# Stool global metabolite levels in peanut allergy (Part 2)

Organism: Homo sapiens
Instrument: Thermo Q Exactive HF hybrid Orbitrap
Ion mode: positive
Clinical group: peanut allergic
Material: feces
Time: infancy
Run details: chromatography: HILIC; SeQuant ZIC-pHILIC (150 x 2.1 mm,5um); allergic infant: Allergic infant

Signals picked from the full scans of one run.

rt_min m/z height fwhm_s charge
18.33 213.0992 2.0e5 45 -
18.33 214.1557 1.4e5 13 1
18.37 163.1333 2.6e5 90 -
18.37 252.1330 1.5e5 22 1
18.37 141.0512 1.4e5 6 -
18.43 175.1857 1.8e5 8 1
18.43 252.1353 1.8e5 20 1
18.43 180.0448 1.6e5 38 -
18.45 134.0861 5.4e5 15 -
18.45 176.1417 1.4e5 20 -
18.45 166.0467 1.4e5 51 -
18.45 386.2298 1.2e5 24 -
18.52 166.0649 1.6e5 42 -
18.52 288.1415 1.4e5 32 -
18.52 288.1443 1.3e5 32 -
18.54 112.1126 2.6e5 15 -
18.54 213.0990 2.2e5 10 1
18.54 171.1132 2.0e5 54 1
18.54 137.9844 1.5e5 15 -
18.54 141.0513 1.3e5 86 -
18.56 270.1559 5.5e5 22 1
18.56 175.1867 2.0e5 17 -
18.60 243.1462 2.3e5 8 -
18.62 267.1647 5.0e5 26 -
18.62 168.9465 1.2e5 74 -
18.65 270.1561 6.2e5 31 -
18.73 137.9844 1.9e5 21 1
18.73 124.0416 1.7e5 24 -
18.73 166.0649 1.4e5 36 -
18.73 102.0920 1.3e5 28 -
18.75 76.0765 7.6e5 30 -
18.80 120.9729 2.1e5 14 -
18.84 90.0556 2.8e5 133 -
18.86 87.1004 2.9e5 29 -
18.88 97.9919 4.4e5 77 -
18.88 120.9727 2.7e5 19 1
18.88 124.0416 1.4e5 13 -
18.90 122.0067 3.6e5 79 1
18.90 270.1566 3.2e5 11 -
18.92 186.9446 1.6e5 35 -
18.92 304.1749 1.2e5 72 1
18.95 146.9809 1.6e5 35 -
18.97 123.0556 8.1e5 29 -
18.99 212.1396 7.6e5 22 -
18.99 124.0417 1.4e5 27 -
19.08 254.1620 2.5e5 25 -
19.14 212.1393 2.8e5 10 -
19.19 147.0802 3.3e5 6 1
19.21 147.1447 3.8e5 6 -
19.21 139.0951 1.2e5 24 -
19.23 152.1110 1.2e5 31 2
19.25 212.1390 2.5e5 19 -
19.25 293.2194 1.4e5 16 1
19.27 358.1988 3.4e5 24 1
19.27 129.1026 2.7e5 20 -
19.29 358.2017 3.5e5 23 1
19.29 319.1621 3.3e5 19 -
19.31 98.0607 2.5e5 27 -
19.31 293.2165 1.7e5 16 1
19.31 166.0648 1.5e5 14 -
19.33 148.1102 3.5e5 23 -
19.35 98.0606 2.5e5 21 1
19.38 137.1038 1.8e5 18 -
19.38 161.1288 1.6e5 19 -
19.38 147.0818 1.5e5 4 -
19.40 133.1168 5.5e5 23 1
19.42 191.0770 5.4e5 33 -
19.42 213.0989 2.2e5 33 -
19.42 171.1495 1.9e5 35 -
19.42 174.1241 1.4e5 9 -
19.44 319.1599 4.1e5 29 1
19.44 146.9811 1.5e5 16 -
19.46 124.0416 1.5e5 18 -
19.54 319.1620 2.8e5 9 -
19.54 213.0991 1.8e5 19 -
19.54 125.0384 1.3e5 23 -
19.57 234.0778 2.1e5 53 -
19.59 102.0919 6.6e5 30 1
19.59 99.0923 3.7e5 27 -
19.59 147.0802 1.2e5 15 -
19.67 337.1698 1.2e5 47 -
19.74 128.0710 5.7e5 36 -
19.74 146.9809 2.3e5 28 -
19.76 212.1395 3.5e5 44 -
19.76 189.1792 1.7e5 10 -
19.82 118.0867 4.4e5 394 1
19.82 234.0779 1.8e5 28 1
19.85 90.0556 2.5e5 308 -
19.87 120.9727 3.2e5 64 -
19.87 137.9842 2.0e5 20 1
19.87 125.0384 2.0e5 28 -
19.87 72.0815 1.9e5 78 -
19.96 124.0416 1.7e5 25 -
20.00 90.0920 1.6e5 51 -
20.00 285.1680 1.2e5 11 -
20.06 212.1393 2.2e5 17 -
20.06 258.1568 2.2e5 10 -
20.15 101.1160 2.9e5 51 -
20.17 141.0512 1.6e5 41 -
20.17 124.0420 1.2e5 9 -
